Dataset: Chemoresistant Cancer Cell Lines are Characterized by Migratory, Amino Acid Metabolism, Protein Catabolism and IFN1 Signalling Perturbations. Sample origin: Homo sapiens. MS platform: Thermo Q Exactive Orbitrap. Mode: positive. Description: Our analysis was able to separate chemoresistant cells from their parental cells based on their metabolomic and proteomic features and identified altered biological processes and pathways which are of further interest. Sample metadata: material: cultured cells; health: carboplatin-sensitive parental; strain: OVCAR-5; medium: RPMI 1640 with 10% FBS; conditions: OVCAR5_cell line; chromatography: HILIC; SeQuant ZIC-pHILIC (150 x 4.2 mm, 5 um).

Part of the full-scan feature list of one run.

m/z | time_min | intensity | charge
718.5707 | 14.86 | 6.0e5 | -
668.5215 | 14.86 | 5.8e5 | -
352.7745 | 14.88 | 2.2e6 | -
396.7645 | 14.88 | 1.7e6 | -
770.5334 | 14.88 | 1.2e6 | -
779.4822 | 14.88 | 9.9e5 | -
800.5558 | 14.88 | 8.2e5 | -
202.8564 | 14.88 | 7.3e5 | -
832.4931 | 14.88 | 6.6e5 | -
666.5249 | 14.88 | 6.0e5 | -
128.9674 | 14.88 | 5.9e5 | -
191.9098 | 14.88 | 5.6e5 | -
774.5309 | 14.89 | 1.4e6 | -
416.7245 | 14.89 | 1.0e6 | -
765.5774 | 14.89 | 9.3e5 | -
757.6644 | 14.89 | 7.3e5 | -
602.6551 | 14.89 | 6.9e5 | -
468.6924 | 14.89 | 6.6e5 | -
759.6604 | 14.89 | 5.9e5 | -
781.4791 | 14.89 | 5.8e5 | -
358.7657 | 14.91 | 7.3e5 | -
858.5155 | 14.91 | 7.2e5 | -
272.9681 | 14.91 | 6.7e5 | -
472.6862 | 14.93 | 1.2e6 | -
110.0271 | 14.93 | 8.9e5 | -
561.7578 | 14.93 | 8.9e5 | -
623.7103 | 14.93 | 7.9e5 | -
279.6864 | 14.93 | 7.7e5 | -
528.6477 | 14.93 | 6.6e5 | -
773.4910 | 14.93 | 6.0e5 | -
474.6834 | 14.93 | 6.0e5 | -
806.4671 | 14.93 | 5.6e5 | -
331.9202 | 14.94 | 3.2e6 | -
447.8377 | 14.94 | 3.1e6 | -
445.8404 | 14.94 | 2.4e6 | -
136.0637 | 14.94 | 2.0e6 | -
503.7995 | 14.94 | 1.5e6 | -
436.6876 | 14.94 | 1.3e6 | -
149.0576 | 14.94 | 7.1e5 | -
690.5505 | 14.94 | 6.8e5 | -
169.0583 | 14.94 | 6.3e5 | -
171.1492 | 14.94 | 6.2e5 | -
531.8205 | 14.94 | 6.1e5 | -
886.5348 | 14.94 | 6.1e5 | -
333.9175 | 14.94 | 6.1e5 | -
405.0233 | 14.94 | 5.7e5 | -
389.8787 | 14.96 | 2.8e6 | -
170.0424 | 14.96 | 2.4e6 | -
154.0743 | 14.96 | 2.1e6 | -
158.0448 | 14.96 | 1.9e6 | -
449.8352 | 14.96 | 1.8e6 | -
251.9796 | 14.96 | 1.8e6 | -
606.5692 | 14.96 | 1.7e6 | -
563.7551 | 14.96 | 1.6e6 | -
458.7144 | 14.96 | 1.5e6 | -
260.8146 | 14.96 | 1.4e6 | -
507.7941 | 14.96 | 1.2e6 | -
604.5727 | 14.96 | 1.2e6 | -
621.7133 | 14.96 | 9.9e5 | -
391.8763 | 14.96 | 9.5e5 | -
318.9696 | 14.96 | 7.4e5 | -
319.9706 | 14.96 | 7.2e5 | -
383.0411 | 14.96 | 5.8e5 | -
102.0551 | 14.97 | 3.3e6 | -
134.0448 | 14.97 | 2.3e6 | -
311.9573 | 14.97 | 1.8e6 | -
253.9984 | 14.97 | 1.8e6 | -
454.7231 | 14.97 | 1.1e6 | -
565.7523 | 14.97 | 1.0e6 | -
204.0562 | 14.97 | 7.2e5 | -
413.9057 | 14.97 | 6.9e5 | -
471.8645 | 14.97 | 6.6e5 | -
377.9293 | 14.97 | 5.8e5 | -
692.5481 | 14.97 | 5.6e5 | -
387.8817 | 14.99 | 2.8e6 | -
505.7968 | 14.99 | 2.2e6 | -
142.9006 | 14.99 | 2.0e6 | -
714.5766 | 14.99 | 7.1e5 | -
512.6819 | 14.99 | 7.0e5 | -
660.6136 | 14.99 | 6.5e5 | -
369.9159 | 14.99 | 6.5e5 | -
148.0382 | 14.99 | 6.4e5 | -
560.6872 | 14.99 | 6.4e5 | -
128.9355 | 14.99 | 6.0e5 | -
473.8617 | 14.99 | 5.9e5 | -
435.8880 | 14.99 | 5.8e5 | -
220.0193 | 15.00 | 8.8e5 | -
300.8073 | 15.00 | 8.2e5 | -
464.8364 | 15.00 | 7.5e5 | -
576.6317 | 15.00 | 7.4e5 | -
482.6966 | 15.00 | 6.9e5 | -
277.9781 | 15.00 | 6.0e5 | -
460.7116 | 15.00 | 6.0e5 | -
340.8028 | 15.02 | 2.5e6 | -
456.7204 | 15.02 | 2.1e6 | -
484.7413 | 15.02 | 1.5e6 | -
160.1333 | 15.02 | 8.5e5 | -
596.6164 | 15.02 | 7.6e5 | -
594.6194 | 15.02 | 7.2e5 | -
518.6719 | 15.02 | 6.7e5 | -
117.0659 | 15.02 | 5.8e5 | -
680.6461 | 15.02 | 5.6e5 | -
540.7029 | 15.03 | 2.0e6 | -
516.6745 | 15.03 | 1.6e6 | -
742.5985 | 15.03 | 9.4e5 | -
570.7208 | 15.03 | 6.0e5 | -
412.7302 | 15.05 | 2.8e6 | -
478.7024 | 15.05 | 1.9e6 | -
338.8058 | 15.05 | 1.8e6 | -
400.7584 | 15.05 | 1.5e6 | -
514.6791 | 15.05 | 1.5e6 | -
598.6608 | 15.05 | 1.4e6 | -
826.5811 | 15.05 | 1.0e6 | -
476.7059 | 15.05 | 9.4e5 | -
462.7338 | 15.05 | 8.9e5 | -
562.6845 | 15.05 | 8.8e5 | -
716.5744 | 15.05 | 8.5e5 | -
750.5061 | 15.05 | 6.7e5 | -
854.6004 | 15.05 | 6.1e5 | -
748.5095 | 15.05 | 5.6e5 | -
424.7851 | 15.06 | 3.4e6 | -
422.7411 | 15.06 | 2.4e6 | -
480.6995 | 15.06 | 1.6e6 | -
410.7333 | 15.06 | 1.5e6 | -
626.6823 | 15.06 | 1.4e6 | -
470.6895 | 15.06 | 1.3e6 | -
768.6205 | 15.06 | 1.1e6 | -
656.6195 | 15.06 | 1.0e6 | -
536.6617 | 15.06 | 8.9e5 | -
744.5950 | 15.06 | 6.6e5 | -
828.5773 | 15.06 | 6.4e5 | -
486.7385 | 15.06 | 6.2e5 | -
356.7687 | 15.08 | 2.2e6 | -
624.6848 | 15.08 | 1.7e6 | -
538.7056 | 15.08 | 1.2e6 | -
658.6167 | 15.08 | 1.0e6 | -
740.6015 | 15.08 | 8.5e5 | -
884.5379 | 15.08 | 7.6e5 | -
622.6394 | 15.08 | 7.4e5 | -
298.8102 | 15.09 | 3.3e6 | -
414.7273 | 15.09 | 2.2e6 | -
542.6998 | 15.09 | 1.8e6 | -
568.7250 | 15.09 | 1.6e6 | -
708.6683 | 15.09 | 1.4e6 | -
506.7226 | 15.09 | 8.4e5 | -
216.9849 | 15.09 | 8.3e5 | -
648.6624 | 15.09 | 7.4e5 | -
564.6822 | 15.09 | 7.1e5 | -
354.7716 | 15.11 | 3.1e6 | -
566.7274 | 15.11 | 2.2e6 | -
766.6239 | 15.11 | 1.1e6 | -
424.7383 | 15.11 | 8.3e5 | -
628.6790 | 15.11 | 7.5e5 | -
620.6424 | 15.11 | 7.1e5 | -
912.5586 | 15.11 | 6.9e5 | -
596.6634 | 15.11 | 6.3e5 | -
176.1031 | 15.11 | 6.1e5 | -
360.7877 | 15.12 | 3.5e6 | -
482.7441 | 15.12 | 2.4e6 | -
282.8443 | 15.12 | 1.8e6 | -
342.8002 | 15.12 | 1.2e6 | -
224.8858 | 15.12 | 1.2e6 | -
622.6868 | 15.12 | 9.3e5 | -
910.5625 | 15.12 | 8.4e5 | -
824.5834 | 15.12 | 8.2e5 | -
520.6927 | 15.12 | 5.8e5 | -
420.7435 | 15.14 | 3.4e6 | -
240.8516 | 15.14 | 3.2e6 | -
280.8474 | 15.14 | 1.8e6 | -
908.5651 | 15.14 | 9.2e5 | -
938.5830 | 15.14 | 5.8e5 | -
422.7876 | 15.15 | 2.5e6 | -
504.7263 | 15.15 | 1.6e6 | -
588.7083 | 15.15 | 1.2e6 | -
710.6641 | 15.15 | 1.1e6 | -
590.7054 | 15.15 | 9.8e5 | -
106.0864 | 15.15 | 8.3e5 | -
798.5584 | 15.15 | 8.1e5 | -
630.0705 | 15.15 | 6.0e5 | -
400.7806 | 15.17 | 1.8e6 | -
335.9474 | 15.17 | 1.2e6 | -
682.6433 | 15.17 | 1.0e6 | -
652.0523 | 15.17 | 6.7e5 | -
256.0069 | 15.17 | 6.6e5 | -
234.0251 | 15.18 | 2.2e6 | -
506.7724 | 15.18 | 2.1e6 | -
418.7462 | 15.18 | 2.0e6 | -
480.7471 | 15.18 | 1.5e6 | -
244.2020 | 15.18 | 1.3e6 | -
237.9964 | 15.18 | 1.3e6 | -
216.0145 | 15.18 | 1.1e6 | -
313.9659 | 15.18 | 8.4e5 | -
544.6974 | 15.20 | 8.2e5 | -
674.0329 | 15.20 | 7.8e5 | -
670.6932 | 15.20 | 7.6e5 | -
712.6605 | 15.20 | 5.6e5 | -
730.6480 | 15.21 | 5.9e5 | -
396.2180 | 15.21 | 5.6e5 | -
128.9713 | 15.23 | 1.5e6 | -
366.7792 | 15.23 | 6.0e5 | -
468.7491 | 15.24 | 1.9e6 | -
128.9345 | 15.24 | 1.1e6 | -
460.7385 | 15.26 | 1.3e6 | -
227.1139 | 15.26 | 1.2e6 | -
398.3247 | 15.26 | 1.0e6 | -
368.8238 | 15.26 | 9.5e5 | -
128.9931 | 15.26 | 5.7e5 | -
178.0088 | 15.28 | 1.6e6 | -
216.0632 | 15.28 | 1.1e6 | -
257.9492 | 15.28 | 1.0e6 | -
199.9908 | 15.28 | 1.0e6 | -
235.9674 | 15.28 | 7.5e5 | -
736.6888 | 15.29 | 1.4e6 | -
238.0450 | 15.29 | 8.2e5 | -
706.6701 | 15.29 | 7.1e5 | -
956.7007 | 15.29 | 5.9e5 | -
177.0247 | 15.31 | 2.7e6 | -
182.8931 | 15.31 | 2.0e6 | -
878.6278 | 15.31 | 1.3e6 | -
492.7763 | 15.31 | 1.2e6 | -
642.7523 | 15.31 | 6.7e5 | -
102.1279 | 15.31 | 6.5e5 | -
1128.5698 | 15.31 | 5.7e5 | -
674.7346 | 15.32 | 2.2e6 | -
128.9366 | 15.32 | 1.5e6 | -
564.7290 | 15.32 | 1.5e6 | -
448.7611 | 15.32 | 1.0e6 | -
494.7731 | 15.32 | 1.0e6 | -
234.9834 | 15.32 | 8.3e5 | -
704.7527 | 15.32 | 8.0e5 | -
260.0272 | 15.32 | 8.0e5 | -
1008.6176 | 15.32 | 7.0e5 | -
780.6978 | 15.32 | 6.7e5 | -
364.8295 | 15.34 | 2.7e6 | -
248.8647 | 15.34 | 1.7e6 | -
160.1809 | 15.34 | 7.8e5 | -
245.1133 | 15.34 | 6.9e5 | -
852.6046 | 15.35 | 1.0e6 | -
528.7062 | 15.35 | 7.7e5 | -
1046.5898 | 15.35 | 7.0e5 | -
576.7581 | 15.35 | 6.9e5 | -
362.7431 | 15.37 | 3.3e6 | 2
346.8159 | 15.37 | 1.3e6 | -
128.9917 | 15.37 | 7.2e5 | -
1036.6802 | 15.37 | 6.6e5 | -
256.0589 | 15.37 | 5.9e5 | -
446.7673 | 15.38 | 2.7e6 | -
364.7818 | 15.38 | 2.4e6 | -
448.7861 | 15.38 | 1.4e6 | -
536.7895 | 15.38 | 1.2e6 | -
306.8709 | 15.40 | 3.4e6 | -
146.1653 | 15.40 | 1.9e6 | -
876.6314 | 15.40 | 1.6e6 | -
612.7345 | 15.40 | 1.4e6 | -
816.6771 | 15.40 | 1.2e6 | -
936.5873 | 15.40 | 1.1e6 | -
532.7481 | 15.40 | 1.1e6 | -
558.7715 | 15.40 | 7.2e5 | -
848.6091 | 15.40 | 5.8e5 | -
414.8324 | 15.41 | 3.2e6 | -
760.7148 | 15.41 | 2.3e6 | -
444.7703 | 15.41 | 2.3e6 | -
222.8888 | 15.41 | 2.2e6 | -
902.6564 | 15.41 | 2.0e6 | -
734.6921 | 15.41 | 1.8e6 | -
614.7323 | 15.41 | 1.7e6 | -
128.9694 | 15.41 | 1.6e6 | -
594.7474 | 15.41 | 1.6e6 | -
510.7671 | 15.41 | 1.5e6 | -
820.6715 | 15.41 | 1.2e6 | -
118.1227 | 15.41 | 9.5e5 | -
1094.6220 | 15.41 | 7.2e5 | -
298.0969 | 15.41 | 7.1e5 | -
161.9670 | 15.41 | 6.5e5 | -
284.8417 | 15.41 | 5.7e5 | -
1072.6125 | 15.41 | 5.6e5 | -
342.8218 | 15.43 | 3.5e6 | -
366.8264 | 15.43 | 2.6e6 | -
128.9458 | 15.43 | 1.9e6 | -
128.9345 | 15.43 | 1.7e6 | -
652.7062 | 15.43 | 1.5e6 | -
678.7292 | 15.43 | 1.3e6 | -
672.6906 | 15.43 | 1.3e6 | -
732.6965 | 15.43 | 1.2e6 | -
696.7171 | 15.43 | 1.2e6 | -
762.7114 | 15.43 | 1.1e6 | -
390.8046 | 15.43 | 1.0e6 | -
332.8480 | 15.43 | 9.8e5 | -
586.7110 | 15.43 | 8.4e5 | -
756.6716 | 15.43 | 7.5e5 | -
524.7113 | 15.43 | 7.1e5 | -
1044.5918 | 15.43 | 6.7e5 | -
880.6252 | 15.43 | 6.7e5 | -
458.7419 | 15.43 | 6.5e5 | -
584.6662 | 15.43 | 6.0e5 | -
964.6042 | 15.43 | 5.7e5 | -
386.8115 | 15.44 | 3.5e6 | -
402.7775 | 15.44 | 2.4e6 | -
650.7082 | 15.44 | 2.3e6 | -
904.6529 | 15.44 | 1.6e6 | -
426.7826 | 15.44 | 1.6e6 | -
698.7139 | 15.44 | 1.5e6 | -
960.6159 | 15.44 | 1.5e6 | -
842.7020 | 15.44 | 1.5e6 | -
526.7084 | 15.44 | 1.3e6 | -
794.6464 | 15.44 | 1.3e6 | -
962.6087 | 15.44 | 1.2e6 | -
646.6665 | 15.44 | 1.1e6 | -
502.7293 | 15.44 | 1.1e6 | -
846.6935 | 15.44 | 9.6e5 | -
104.1071 | 15.44 | 9.1e5 | -
958.6139 | 15.44 | 6.7e5 | -
644.6697 | 15.44 | 6.1e5 | -
416.8300 | 15.44 | 5.7e5 | -
388.8087 | 15.46 | 3.5e6 | -
530.7502 | 15.46 | 2.2e6 | -
844.6965 | 15.46 | 2.0e6 | -
466.7524 | 15.46 | 1.6e6 | -
528.7530 | 15.46 | 1.5e6 | -
792.6493 | 15.46 | 1.4e6 | -
850.6070 | 15.46 | 1.3e6 | -
934.5928 | 15.46 | 1.1e6 | -
616.7279 | 15.46 | 9.1e5 | -
1070.6117 | 15.46 | 7.6e5 | -
790.6517 | 15.46 | 6.9e5 | -
822.6654 | 15.46 | 5.9e5 | -
104.0084 | 15.46 | 5.6e5 | -
532.7948 | 15.47 | 3.3e6 | -
472.7912 | 15.47 | 3.2e6 | -
534.7918 | 15.47 | 3.1e6 | -
676.7321 | 15.47 | 2.6e6 | -
818.6738 | 15.47 | 1.9e6 | -
782.6961 | 15.47 | 9.3e5 | -
874.6326 | 15.47 | 8.8e5 | -
636.7135 | 15.47 | 7.7e5 | -
1092.5980 | 15.47 | 6.3e5 | -
660.7397 | 15.47 | 5.7e5 | -
344.8184 | 15.49 | 3.6e6 | -
470.7941 | 15.49 | 3.0e6 | -
148.0040 | 15.49 | 2.5e6 | -
392.8506 | 15.49 | 2.4e6 | -
986.6387 | 15.49 | 1.6e6 | -
412.7889 | 15.49 | 1.5e6 | -
452.8071 | 15.49 | 1.4e6 | -
648.7112 | 15.49 | 1.4e6 | -
470.7460 | 15.49 | 1.2e6 | -
404.7746 | 15.49 | 1.1e6 | -
474.7881 | 15.49 | 8.9e5 | -
674.6850 | 15.49 | 7.8e5 | -
285.9028 | 15.49 | 6.3e5 | -
572.7165 | 15.49 | 5.7e5 | -
592.7498 | 15.50 | 3.3e6 | -
169.9860 | 15.50 | 3.1e6 | -
508.7700 | 15.50 | 2.8e6 | -
126.0221 | 15.50 | 2.5e6 | -
590.7528 | 15.50 | 2.4e6 | -
308.8680 | 15.50 | 2.3e6 | -
900.6595 | 15.50 | 1.2e6 | -
988.6330 | 15.50 | 1.0e6 | -
552.7323 | 15.50 | 7.5e5 | -
1032.6406 | 15.50 | 6.4e5 | -
574.7138 | 15.50 | 6.4e5 | -
550.7349 | 15.50 | 5.8e5 | -
618.7735 | 15.52 | 3.1e6 | -
399.1435 | 15.52 | 2.6e6 | -
702.7562 | 15.52 | 2.2e6 | -
758.7208 | 15.52 | 1.7e6 | -
212.0328 | 15.52 | 1.4e6 | -
926.6846 | 15.52 | 1.4e6 | -
620.7706 | 15.52 | 1.3e6 | -
514.7581 | 15.52 | 1.0e6 | -
930.6764 | 15.52 | 9.9e5 | -
984.6357 | 15.52 | 9.1e5 | -
578.7555 | 15.52 | 8.1e5 | -
227.9447 | 15.52 | 7.4e5 | -
580.7998 | 15.53 | 3.7e6 | -
616.7759 | 15.53 | 3.6e6 | -
248.9124 | 15.53 | 3.1e6 | -
644.7978 | 15.53 | 3.1e6 | -
392.8245 | 15.53 | 3.0e6 | -
560.8153 | 15.53 | 2.8e6 | -
638.7584 | 15.53 | 2.8e6 | -
434.8173 | 15.53 | 2.6e6 | -
640.7556 | 15.53 | 2.5e6 | -
868.7247 | 15.53 | 2.3e6 | -
784.7448 | 15.53 | 2.3e6 | -
554.7777 | 15.53 | 2.2e6 | -
556.7751 | 15.53 | 2.2e6 | -
928.6795 | 15.53 | 2.0e6 | -
700.7601 | 15.53 | 1.9e6 | -
450.7826 | 15.53 | 1.6e6 | -
436.8144 | 15.53 | 1.6e6 | -
1012.6629 | 15.53 | 1.5e6 | -
164.9303 | 15.53 | 1.5e6 | -
288.8570 | 15.53 | 1.4e6 | -
724.7377 | 15.53 | 1.4e6 | -
806.7220 | 15.53 | 1.3e6 | -
1010.6633 | 15.53 | 1.2e6 | -
250.9094 | 15.53 | 1.1e6 | -
354.8295 | 15.53 | 1.1e6 | -
